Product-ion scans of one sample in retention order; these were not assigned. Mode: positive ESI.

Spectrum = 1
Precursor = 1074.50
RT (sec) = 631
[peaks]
1048.490 ; intensité 21,
1051.834 ; intensité 21,
1052.623 ; intensité 19,
1054.544 ; intensité 87,
1055.055 ; intensité 100,
1055.546 ; intensité 67,
1056.069 ; intensité 27,
1057.045 ; intensité 22,
1060.560 ; intensité 23,
1063.518 ; intensité 21,
1064.404 ; intensité 21,
1065.537 ; intensité 50,
1066.558 ; intensité 41,
1067.644 ; intensité 18,
1068.459 ; intensité 21,
1071.662 ; intensité 18,
1072.471 ; intensité 18,
1072.994 ; intensité 27

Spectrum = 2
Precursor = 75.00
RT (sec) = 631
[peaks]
53.003 ; intensité 10,
53.039 ; intensité 4,
56.050 ; intensité 6,
57.032 ; intensité 5,
57.060 ; intensité 6,
58.070 ; intensité 4,
59.051 ; intensité 100,
60.046 ; intensité 7,
60.080 ; intensité 6,
61.036 ; intensité 21,
65.040 ; intensité 6,
69.045 ; intensité 11,
70.065 ; intensité 9,
72.050 ; intensité 5

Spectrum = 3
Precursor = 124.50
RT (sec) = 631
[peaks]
56.051 ; intensité 6,
58.066 ; intensité 77,
59.051 ; intensité 21,
59.073 ; intensité 29,
65.039 ; intensité 13,
69.070 ; intensité 8,
70.066 ; intensité 9,
72.082 ; intensité 7,
73.066 ; intensité 13,
77.040 ; intensité 10,
84.083 ; intensité 11,
91.055 ; intensité 13,
95.061 ; intensité 7,
103.056 ; intensité 11,
109.011 ; intensité 7,
114.068 ; intensité 7,
118.088 ; intensité 100,
121.029 ; intensité 15

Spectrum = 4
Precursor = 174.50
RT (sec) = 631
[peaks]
55.054 ; intensité 17,
59.049 ; intensité 16,
70.064 ; intensité 19,
72.044 ; intensité 27,
73.064 ; intensité 23,
77.038 ; intensité 19,
84.079 ; intensité 17,
89.067 ; intensité 29,
103.038 ; intensité 22,
107.049 ; intensité 19,
130.086 ; intensité 22,
135.042 ; intensité 16,
135.101 ; intensité 17,
149.022 ; intensité 74,
157.095 ; intensité 25,
162.111 ; intensité 100,
163.038 ; intensité 29,
171.148 ; intensité 41

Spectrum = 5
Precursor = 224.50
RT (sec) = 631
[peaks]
73.063 ; intensité 21,
91.053 ; intensité 17,
93.068 ; intensité 27,
149.022 ; intensité 100,
149.059 ; intensité 17,
151.119 ; intensité 16,
159.067 ; intensité 26,
165.052 ; intensité 30,
199.081 ; intensité 19,
201.110 ; intensité 17,
203.053 ; intensité 31,
203.138 ; intensité 23,
205.157 ; intensité 63,
207.163 ; intensité 25,
217.104 ; intensité 26,
219.171 ; intensité 25,
220.181 ; intensité 34,
221.155 ; intensité 20

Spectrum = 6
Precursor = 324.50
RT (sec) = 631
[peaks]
85.029 ; intensité 45,
147.079 ; intensité 21,
215.119 ; intensité 20,
241.100 ; intensité 46,
249.113 ; intensité 27,
255.117 ; intensité 59,
256.113 ; intensité 20,
283.109 ; intensité 65,
284.114 ; intensité 17,
291.138 ; intensité 17,
301.122 ; intensité 85,
302.124 ; intensité 16,
308.189 ; intensité 73,
309.190 ; intensité 17,
310.201 ; intensité 46,
312.220 ; intensité 100,
313.223 ; intensité 21,
315.136 ; intensité 45

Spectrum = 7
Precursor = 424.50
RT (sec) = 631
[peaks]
89.058 ; intensité 49,
112.894 ; intensité 40,
133.085 ; intensité 70,
177.114 ; intensité 62,
185.117 ; intensité 53,
207.031 ; intensité 59,
221.083 ; intensité 92,
281.056 ; intensité 49,
295.103 ; intensité 72,
297.082 ; intensité 42,
299.142 ; intensité 64,
393.291 ; intensité 44,
403.154 ; intensité 48,
409.193 ; intensité 69,
412.243 ; intensité 41,
413.235 ; intensité 48,
415.255 ; intensité 100,
420.268 ; intensité 63

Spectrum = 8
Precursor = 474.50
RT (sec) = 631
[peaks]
133.088 ; intensité 31,
221.083 ; intensité 21,
341.021 ; intensité 60,
369.124 ; intensité 32,
429.088 ; intensité 62,
430.093 ; intensité 26,
442.283 ; intensité 21,
445.121 ; intensité 100,
446.122 ; intensité 31,
447.123 ; intensité 36,
453.218 ; intensité 37,
459.180 ; intensité 23,
459.292 ; intensité 22,
460.177 ; intensité 23,
461.075 ; intensité 24,
464.295 ; intensité 30,
465.213 ; intensité 27,
472.805 ; intensité 26

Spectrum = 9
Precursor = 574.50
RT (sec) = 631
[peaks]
133.087 ; intensité 39,
221.083 ; intensité 28,
343.171 ; intensité 53,
344.173 ; intensité 100,
345.179 ; intensité 31,
468.247 ; intensité 57,
469.256 ; intensité 45,
470.258 ; intensité 49,
547.327 ; intensité 21,
551.298 ; intensité 19,
553.281 ; intensité 33,
559.365 ; intensité 20,
563.408 ; intensité 20,
564.357 ; intensité 25,
565.272 ; intensité 38,
567.310 ; intensité 26,
568.301 ; intensité 39,
569.299 ; intensité 34

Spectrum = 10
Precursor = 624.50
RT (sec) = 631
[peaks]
133.087 ; intensité 23,
221.083 ; intensité 31,
301.038 ; intensité 30,
355.070 ; intensité 62,
608.380 ; intensité 20,
610.186 ; intensité 82,
611.191 ; intensité 41,
611.302 ; intensité 75,
612.190 ; intensité 42,
613.180 ; intensité 18,
613.310 ; intensité 27,
613.397 ; intensité 20,
615.317 ; intensité 57,
615.440 ; intensité 23,
617.474 ; intensité 43,
618.476 ; intensité 25,
619.493 ; intensité 100,
620.493 ; intensité 40

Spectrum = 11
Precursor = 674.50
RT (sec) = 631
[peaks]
301.038 ; intensité 11,
355.130 ; intensité 42,
429.093 ; intensité 17,
554.188 ; intensité 10,
651.300 ; intensité 16,
652.410 ; intensité 12,
653.267 ; intensité 24,
655.330 ; intensité 100,
656.335 ; intensité 52,
657.356 ; intensité 27,
658.356 ; intensité 10,
662.308 ; intensité 9,
664.327 ; intensité 8,
667.310 ; intensité 15,
668.350 ; intensité 10,
669.320 ; intensité 17,
671.355 ; intensité 8,
672.359 ; intensité 9

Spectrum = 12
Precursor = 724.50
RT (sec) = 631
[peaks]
371.099 ; intensité 31,
698.783 ; intensité 21,
699.276 ; intensité 19,
700.279 ; intensité 21,
701.376 ; intensité 38,
705.380 ; intensité 18,
708.375 ; intensité 30,
712.381 ; intensité 40,
713.361 ; intensité 37,
714.350 ; intensité 31,
714.995 ; intensité 20,
715.324 ; intensité 31,
717.363 ; intensité 19,
718.408 ; intensité 100,
719.402 ; intensité 58,
720.431 ; intensité 25,
721.292 ; intensité 25,
722.427 ; intensité 22

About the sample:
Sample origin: Homo sapiens
Acquired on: TripleTOF 5600+
Study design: Serum metabolomics of patients with non-alcoholic steatohepatitis (NASH) and patients with hepatocellular carcinoma arising on a NASH background (NASH-HCC). The study looks for metabolites and pathways that separate the two groups.
Method: SWATH positive mode
Clinical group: NASH without carcinoma
Material: serum
Project: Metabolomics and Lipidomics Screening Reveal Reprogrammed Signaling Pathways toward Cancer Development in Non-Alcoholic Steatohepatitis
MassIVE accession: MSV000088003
